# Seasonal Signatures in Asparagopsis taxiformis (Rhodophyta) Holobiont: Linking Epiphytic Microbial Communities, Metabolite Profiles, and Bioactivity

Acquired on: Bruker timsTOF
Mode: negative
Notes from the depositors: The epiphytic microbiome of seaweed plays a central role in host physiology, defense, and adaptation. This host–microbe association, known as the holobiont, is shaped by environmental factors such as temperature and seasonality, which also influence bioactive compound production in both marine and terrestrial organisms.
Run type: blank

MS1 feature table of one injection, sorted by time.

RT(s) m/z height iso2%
8 158.9256 1.6e3 -
28 119.9472 1.2e4 -
29 126.9052 2.1e4 -
29 151.0611 2.6e3 -
31 186.1136 3.7e3 -
32 400.8681 2.5e3 -
32 118.9517 1.8e3 -
32 259.8768 1.7e3 -
36 256.9027 2.6e3 -
36 198.9182 1.7e3 -
40 339.8438 1.9e3 -
45 400.8194 1.6e3 -
51 440.7935 2.5e3 -
55 376.8485 1.7e3 -
63 141.0170 1.6e3 -
74 369.8352 1.7e3 -
84 299.8604 2.1e3 -
85 100.9858 1.7e3 -
86 360.8271 2.2e3 -
113 520.7605 1.8e3 -
120 318.8301 1.6e3 -
122 176.9361 7.8e3 -
146 220.9001 1.7e3 -
147 378.8376 1.9e3 -
148 141.0171 1.8e3 -
164 339.8435 1.9e3 -
180 260.8926 2.0e3 -
187 158.9256 1.8e3 -
213 400.8198 1.7e3 -
229 502.7671 2.0e3 -
232 422.8020 1.6e3 -
248 400.8206 1.6e3 -
250 259.8768 1.6e3 -
256 141.0171 2.4e3 -
256 360.8273 2.1e3 -
274 198.9369 1.6e3 -
281 330.8797 2.0e3 -
288 264.9087 3.5e3 -
294 158.9442 1.7e3 -
294 144.9650 1.7e3 -
302 304.9014 1.6e3 -
303 462.7758 1.8e3 -
304 370.8723 2.6e3 -
309 224.9161 2.9e3 -
311 230.9865 2.2e3 -
314 242.1770 2.6e3 -
314 327.1818 1.9e3 -
320 239.0781 7.0e3 -
322 261.0599 2.0e3 -
324 458.8272 1.6e3 -
328 586.1383 2.5e3 -
329 418.2000 1.6e5 4
329 440.1818 9.4e3 -
329 480.1743 4.3e3 -
329 546.1466 2.0e3 -
329 454.1767 2.0e3 -
329 524.1649 1.9e3 -
341 309.1711 4.6e3 -
342 343.2129 5.1e3 -
347 293.1763 1.9e5 3
347 236.1057 5.3e4 -
347 221.1548 3.4e4 -
347 220.1471 1.5e4 -
347 315.1585 1.5e4 -
347 355.1506 7.7e3 -
347 461.1151 5.7e3 -
347 527.0871 5.6e3 -
347 377.1583 4.9e3 -
347 421.1225 4.1e3 -
347 633.0512 3.4e3 -
347 364.0528 2.5e3 -
347 413.1351 2.3e3 -
347 375.1789 1.9e3 -
348 567.0795 4.2e3 -
348 545.0971 1.7e3 -
351 271.1917 1.8e3 -
356 465.1741 3.2e3 -
356 180.9263 1.6e3 -
357 436.8436 2.6e3 -
357 304.9012 1.6e3 -
359 140.9783 3.8e3 -
361 162.9603 3.6e3 -
362 100.9857 7.4e3 -
362 166.9576 2.1e3 -
363 458.8271 2.3e3 -
364 310.9354 1.8e3 -
364 375.8702 1.6e3 -
364 476.8362 1.6e3 -
366 287.1222 3.2e3 -
367 357.2284 6.2e3 -
367 367.8829 3.2e3 -
367 308.1875 2.7e3 -
367 379.2102 2.0e3 -
368 157.1235 1.4e4 -
368 122.9677 8.3e3 -
368 209.1548 7.4e3 -
368 447.1340 7.1e3 -
370 347.8869 3.8e3 -
370 415.2701 2.5e3 -
372 277.1448 1.5e4 -
